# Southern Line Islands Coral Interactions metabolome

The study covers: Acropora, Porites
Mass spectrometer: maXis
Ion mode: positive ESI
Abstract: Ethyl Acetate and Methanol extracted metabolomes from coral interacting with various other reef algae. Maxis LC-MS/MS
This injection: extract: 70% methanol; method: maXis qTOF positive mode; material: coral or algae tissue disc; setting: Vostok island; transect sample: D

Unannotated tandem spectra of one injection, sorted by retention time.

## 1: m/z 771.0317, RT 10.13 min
mz|Relative
227.007|100.0
363.014|57.8
184.119|40.0
295.013|40.0
431.030|37.1
494.690|33.6
228.012|22.2
701.678|20.6
480.660|20.3
466.650|19.7
195.116|18.7
310.991|18.7
72.897|17.5
417.380|17.5

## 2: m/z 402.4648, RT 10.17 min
mz|Relative
150.130|100.0
132.115|26.5
119.116|17.4
133.122|17.0
105.096|11.5
271.187|7.7
152.144|6.7
386.222|6.7
117.089|6.5
360.314|6.4
151.137|6.2
377.834|6.0
133.036|5.8
335.276|5.8

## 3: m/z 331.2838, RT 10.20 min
mz|Relative
331.284|100.0
329.266|20.0
237.036|13.7
329.223|12.0
264.253|11.8
109.121|10.6
223.214|9.7
261.207|9.0
224.185|8.7
99.101|8.5
234.155|8.3
329.320|8.3
147.150|8.0
260.272|6.8

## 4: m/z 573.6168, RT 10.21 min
mz|Relative
571.598|100.0
573.616|78.2
571.626|46.3
571.614|41.5
417.472|39.9
571.443|36.7
515.530|35.6
513.523|34.6
301.295|29.8
571.560|28.2
437.454|27.7
515.566|27.1
560.561|27.1
226.998|26.6

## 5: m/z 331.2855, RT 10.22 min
mz|Relative
329.255|100.0
107.107|85.7
229.160|76.2
137.085|73.0
184.144|68.2
110.083|63.5
221.168|61.9
123.107|60.3
191.102|60.3
201.209|60.3
93.086|57.1
134.127|55.6
275.213|52.4
177.167|49.2

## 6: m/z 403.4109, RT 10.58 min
mz|Relative
403.413|100.0
383.327|27.3
331.287|25.6
261.204|24.2
153.145|22.9
401.361|22.9
301.242|22.0
132.132|21.1
336.409|21.1
401.404|20.6
164.121|19.7
247.191|19.7
267.147|19.7
267.170|19.7

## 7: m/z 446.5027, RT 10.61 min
mz|Relative
444.444|100.0
444.516|82.9
259.083|78.4
377.342|65.7
192.176|64.9
373.390|64.9
174.974|60.3
205.131|59.4
242.975|55.9
158.992|52.2
159.010|46.9
379.328|45.9
183.125|44.1
329.223|44.1

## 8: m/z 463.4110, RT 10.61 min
mz|Relative
461.460|100.0
461.399|68.8
123.067|68.1
461.358|65.2
443.448|58.2
461.376|49.6
351.254|48.9
158.995|44.7
445.460|44.7
375.288|43.3
235.182|38.3
460.896|36.2
221.166|35.5
123.109|34.8

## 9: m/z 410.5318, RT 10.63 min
mz|Relative
158.185|100.0
352.432|81.4
159.188|74.4
123.075|67.4
322.300|61.6
135.017|59.3
137.083|58.2
267.209|58.2
167.102|55.8
351.285|53.5
205.125|52.3
321.207|52.3
323.297|48.8
272.220|47.7

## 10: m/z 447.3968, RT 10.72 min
mz|Relative
445.412|100.0
445.446|91.0
158.991|81.9
445.349|59.6
445.334|55.4
445.363|49.4
401.345|42.2
445.376|39.2
243.980|35.5
261.070|35.5
189.021|31.3
193.116|31.3
417.326|31.3
370.753|30.7

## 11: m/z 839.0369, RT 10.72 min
mz|Relative
430.993|100.0
362.999|61.8
226.994|55.2
498.996|38.9
494.660|33.3
495.666|33.0
349.256|25.0
496.676|23.6
364.248|22.2
212.135|19.4
233.223|19.4
499.997|19.4
836.796|19.1
205.166|18.1

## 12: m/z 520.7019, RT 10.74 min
mz|Relative
517.372|100.0
123.063|96.0
457.419|90.7
517.412|84.0
360.340|82.7
518.479|81.3
315.170|76.0
518.670|74.7
247.178|72.0
219.077|68.0
379.948|68.0
494.252|68.0
192.107|66.7
111.135|65.3
